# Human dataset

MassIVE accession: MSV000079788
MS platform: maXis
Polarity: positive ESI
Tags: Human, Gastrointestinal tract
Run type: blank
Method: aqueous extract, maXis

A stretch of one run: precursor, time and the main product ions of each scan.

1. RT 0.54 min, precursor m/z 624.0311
393.9695: 3, 413.9749: 2, 415.9706: 2, 455.9857: 3, 475.9920: 3, 477.9881: 5, 540.0042: 12, 558.0141: 4, 622.0289: 100, 624.0329: 2

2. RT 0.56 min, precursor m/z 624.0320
393.9689: 3, 455.9842: 2, 475.9914: 3, 477.9876: 5, 540.0046: 11, 558.0141: 5, 622.0291: 100, 624.0315: 2

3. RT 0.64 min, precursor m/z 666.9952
185.9525: 2, 320.9599: 2, 372.9588: 2, 396.8537: 2, 446.3271: 3, 475.9937: 3, 476.9923: 2, 477.9842: 6, 540.0049: 14, 540.0710: 2, 540.9882: 3, 542.0168: 2, 555.6100: 2, 602.0190: 4, 622.0270: 100, 623.0296: 20, 624.0316: 5, 658.1503: 2

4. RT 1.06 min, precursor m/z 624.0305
393.9682: 3, 455.9853: 2, 475.9919: 3, 477.9867: 5, 540.0040: 12, 558.0143: 4, 622.0288: 100, 624.0308: 3

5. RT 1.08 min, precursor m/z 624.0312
393.9691: 3, 413.9750: 2, 415.9702: 2, 455.9844: 2, 475.9906: 3, 477.9867: 4, 540.0040: 12, 558.0149: 4, 622.0284: 100

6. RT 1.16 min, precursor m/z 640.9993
136.0606: 11, 142.9746: 9, 211.8965: 8, 248.9213: 8, 294.9301: 10, 307.9993: 8, 314.0956: 8, 318.9937: 10, 320.9635: 9, 331.9385: 8, 359.1731: 10, 369.8482: 9, 373.9614: 9, 387.0119: 8, 397.0319: 8, 444.1293: 11, 478.6913: 11, 480.7201: 9, 495.6920: 8, 499.9714: 9, 500.9145: 8, 518.0000: 8, 520.5035: 9, 540.0037: 9, 541.0138: 10, 542.6656: 9, 544.1854: 8, 563.0093: 9, 584.0251: 9, 591.9684: 8, 594.1565: 9, 602.0191: 100, 602.0881: 8, 603.0209: 9, 604.0036: 8, 638.9552: 9

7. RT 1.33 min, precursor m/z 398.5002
115.9590: 100, 116.9619: 10, 117.9607: 13, 133.9682: 32, 149.9893: 12, 165.0125: 11, 165.9369: 10, 170.9679: 13, 204.9735: 11, 207.9596: 10, 227.9595: 11, 229.9181: 15, 231.9715: 14, 239.1067: 11, 243.9351: 12, 245.9416: 14, 247.0838: 9, 256.8966: 10, 267.9389: 16, 269.9327: 12, 276.0045: 11, 288.9309: 11, 289.9426: 10, 295.9799: 14, 305.9792: 16, 311.9427: 11, 313.9688: 10, 316.9749: 18, 326.9792: 13, 331.9548: 13, 332.9403: 17, 333.9483: 15, 353.9558: 15, 355.9546: 10, 373.9691: 12, 393.9699: 13

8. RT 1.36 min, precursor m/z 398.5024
97.9901: 9, 113.9621: 14, 115.9593: 100, 133.9687: 24, 141.9994: 10, 175.9796: 9, 186.9671: 11, 191.9649: 10, 193.9479: 10, 204.0170: 9, 204.0795: 10, 215.1439: 9, 228.9062: 10, 229.9211: 11, 239.1160: 12, 243.9362: 11, 245.9404: 16, 247.9303: 16, 250.9325: 11, 274.9276: 12, 277.9588: 20, 279.2171: 9, 286.9772: 11, 287.9483: 9, 309.9461: 12, 311.9443: 15, 313.9597: 11, 316.9374: 11, 316.9841: 16, 327.2161: 10, 331.9493: 9, 373.9681: 20, 375.9562: 9, 393.9681: 17

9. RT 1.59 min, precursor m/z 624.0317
393.9693: 3, 413.9752: 2, 415.9706: 2, 455.9858: 3, 475.9923: 3, 477.9873: 5, 540.0051: 13, 558.0150: 5, 622.0294: 100, 624.0309: 2

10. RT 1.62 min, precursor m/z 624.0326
393.9695: 3, 455.9863: 3, 475.9917: 3, 477.9881: 5, 540.0047: 12, 558.0148: 4, 622.0295: 100

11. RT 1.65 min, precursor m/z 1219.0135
102.0534: 14, 120.0790: 42, 129.1016: 32, 130.0638: 21, 136.0751: 33, 159.0904: 100, 160.0944: 15, 168.0670: 14, 173.1283: 14, 186.1228: 13, 203.1082: 13, 204.0857: 16, 225.1269: 12, 227.0681: 20, 228.1362: 20, 229.1035: 15, 244.0930: 29, 251.1037: 17, 262.0974: 15, 270.1476: 12, 274.0961: 12, 278.1098: 14, 279.0999: 14, 284.1218: 18, 297.1228: 12, 300.1678: 15, 355.1590: 12, 384.2192: 12, 455.2453: 14, 557.2223: 12, 656.3474: 17, 656.5946: 13, 669.3615: 13, 684.6042: 17, 694.3708: 14, 1158.0171: 13

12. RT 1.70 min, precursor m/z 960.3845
110.0691: 52, 120.0797: 57, 129.1016: 100, 130.0671: 33, 132.0795: 26, 136.0760: 73, 141.1060: 26, 155.0818: 28, 159.0910: 65, 169.0985: 27, 171.1127: 26, 173.0562: 26, 173.1281: 27, 181.0939: 26, 183.1471: 35, 184.1116: 26, 185.1670: 25, 187.1082: 31, 187.1426: 27, 199.1078: 29, 207.1133: 29, 212.1029: 46, 213.0891: 25, 217.0984: 33, 229.1260: 31, 244.1284: 48, 292.1258: 29, 312.1125: 26, 316.1632: 27, 345.1680: 30, 359.1523: 28, 379.1984: 27, 696.8535: 26, 810.3267: 25, 812.7760: 34, 818.4088: 26
